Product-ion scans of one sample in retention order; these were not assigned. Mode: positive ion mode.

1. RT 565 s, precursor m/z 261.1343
* 53.9698 = 3
* 58.0084 = 2
* 68.9647 = 2
* 114.0941 = 3
* 128.0614 = 3
* 156.1440 = 3
* 161.8466 = 3
* 175.1219 = 2
* 176.0699 = 3
* 191.0712 = 2
* 199.1330 = 3
* 199.1554 = 3
* 208.1409 = 9
* 210.1332 = 3
* 217.1428 = 3
* 219.0873 = 3
* 226.1484 = 3
* 246.0146 = 3
* 259.0813 = 3
* 259.1202 = 6
* 259.1538 = 3
* 261.1313 = 100

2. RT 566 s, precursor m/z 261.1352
* 76.0447 = 54
* 107.0873 = 41
* 130.9994 = 45
* 144.8851 = 43
* 146.0658 = 44
* 149.0071 = 42
* 149.8390 = 34
* 156.1664 = 51
* 170.0432 = 55
* 173.9024 = 39
* 175.0651 = 75
* 199.1362 = 44
* 202.0300 = 39
* 208.1407 = 57
* 217.1464 = 51
* 224.0216 = 37
* 226.1513 = 42
* 237.9121 = 42
* 254.8786 = 40
* 259.0763 = 45
* 259.1136 = 100
* 259.1595 = 36

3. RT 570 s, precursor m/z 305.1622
* 99.1183 = 49
* 167.9558 = 63
* 215.0828 = 43
* 251.0178 = 54
* 257.8957 = 49
* 291.3181 = 59
* 299.8806 = 79
* 303.0989 = 100
* 303.1333 = 90

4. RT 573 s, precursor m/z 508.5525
* 135.0051 = 4
* 139.0719 = 3
* 151.0715 = 3
* 227.2086 = 4
* 242.2778 = 3
* 256.2649 = 11
* 270.9732 = 3
* 283.1139 = 3
* 284.2938 = 5
* 285.2959 = 5
* 339.2153 = 4
* 345.2262 = 3
* 354.3753 = 3
* 383.6655 = 3
* 437.3853 = 3
* 438.2471 = 3
* 443.3353 = 3
* 447.8084 = 4
* 461.7257 = 3
* 465.7363 = 4
* 479.2303 = 3
* 508.5456 = 100

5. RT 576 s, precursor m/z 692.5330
* 123.1162 = 7
* 164.1530 = 3
* 239.2380 = 4
* 282.2768 = 4
* 292.9023 = 3
* 313.2711 = 5
* 549.4893 = 21
* 550.4889 = 18
* 551.5015 = 100
* 552.5044 = 39
* 553.5118 = 7
* 573.8128 = 3
* 690.5065 = 11

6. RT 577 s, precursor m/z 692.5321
* 123.1158 = 5
* 125.1331 = 4
* 239.2365 = 6
* 283.2845 = 7
* 284.3236 = 6
* 311.2547 = 5
* 311.3025 = 4
* 315.2826 = 4
* 381.2721 = 5
* 430.9345 = 4
* 437.4474 = 4
* 548.9885 = 4
* 549.4858 = 35
* 549.6926 = 4
* 550.4919 = 22
* 551.5035 = 100
* 551.6512 = 6
* 552.4996 = 45
* 553.5080 = 9
* 637.3988 = 4
* 690.4315 = 4
* 690.5027 = 11

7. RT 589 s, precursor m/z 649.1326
* 170.0587 = 64
* 215.0039 = 100
* 226.9556 = 76
* 231.0778 = 67
* 264.9281 = 72
* 290.8665 = 67
* 308.8817 = 71
* 308.9796 = 67
* 362.9344 = 91
* 498.8896 = 71
* 514.0199 = 64
* 524.6849 = 79
* 549.3102 = 67
* 559.0202 = 95
* 559.3401 = 78
* 562.9979 = 69
* 565.2379 = 76
* 576.5051 = 66
* 608.4335 = 79
* 615.4031 = 62
* 623.4106 = 66
* 629.1171 = 93

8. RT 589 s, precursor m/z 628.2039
* 73.0589 = 12
* 149.0436 = 13
* 207.0343 = 15
* 223.0647 = 48
* 225.0404 = 30
* 226.0428 = 14
* 231.9376 = 12
* 267.0020 = 22
* 281.0494 = 58
* 285.0131 = 28
* 286.0081 = 14
* 299.0634 = 31
* 300.0602 = 15
* 355.0656 = 25
* 356.0735 = 28
* 371.1018 = 100
* 372.0974 = 13
* 373.0933 = 15
* 429.0835 = 14
* 431.0942 = 13
* 445.1172 = 23
* 446.1283 = 15

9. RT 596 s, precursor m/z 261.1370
* 97.9227 = 59
* 130.9999 = 63
* 147.0668 = 47
* 158.1183 = 57
* 160.1363 = 66
* 162.0582 = 64
* 175.0691 = 61
* 193.8491 = 46
* 206.0816 = 74
* 208.1423 = 76
* 215.1425 = 61
* 217.0818 = 62
* 217.1505 = 100
* 220.9037 = 55
* 235.0829 = 47
* 236.8741 = 63
* 247.1503 = 46
* 259.1170 = 86

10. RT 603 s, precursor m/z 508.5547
* 181.8863 = 12
* 226.9902 = 12
* 256.2632 = 100
* 257.2488 = 16
* 284.2650 = 15
* 284.2943 = 44
* 298.3061 = 14
* 313.3335 = 14
* 344.8654 = 14
* 347.1750 = 12
* 351.7726 = 12
* 358.9404 = 12
* 366.8433 = 13
* 380.9009 = 12
* 381.2971 = 14
* 395.4681 = 13
* 399.0333 = 12
* 434.8685 = 12
* 441.2819 = 14
* 467.7924 = 14
* 496.0556 = 12
* 505.2219 = 12

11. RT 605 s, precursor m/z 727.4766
* 158.9653 = 46
* 179.9833 = 46
* 184.0732 = 100
* 214.1082 = 45
* 226.9512 = 60
* 247.1192 = 53
* 272.0797 = 45
* 297.0908 = 56
* 309.9893 = 41
* 313.3123 = 50
* 329.0260 = 40
* 386.2474 = 45
* 420.8832 = 38
* 459.8775 = 39
* 474.9375 = 40
* 501.2893 = 43
* 589.5067 = 41
* 594.9203 = 51
* 595.0125 = 41
* 659.5110 = 50
* 685.1725 = 51
* 685.4225 = 39

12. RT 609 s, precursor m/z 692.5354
* 125.0965 = 9
* 135.0016 = 9
* 141.1599 = 9
* 174.8758 = 9
* 186.1180 = 9
* 219.2093 = 11
* 226.9537 = 18
* 234.0283 = 10
* 239.2408 = 12
* 257.2422 = 8
* 282.2727 = 18
* 336.2907 = 10
* 360.3250 = 34
* 370.3609 = 9
* 434.7307 = 9
* 521.1227 = 9
* 549.4866 = 46
* 550.4883 = 18
* 551.5026 = 100
* 552.5089 = 45
* 553.5167 = 14
* 690.5157 = 12

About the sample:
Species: Pseudomonas
MS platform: maXis
Preparation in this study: Bacterial cultures extracted with ethyl acetate or methanol; LC-MS on a maXis qTOF.
Extract: methanol
Data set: Pseudomonas Isolates HumanLung CF
MassIVE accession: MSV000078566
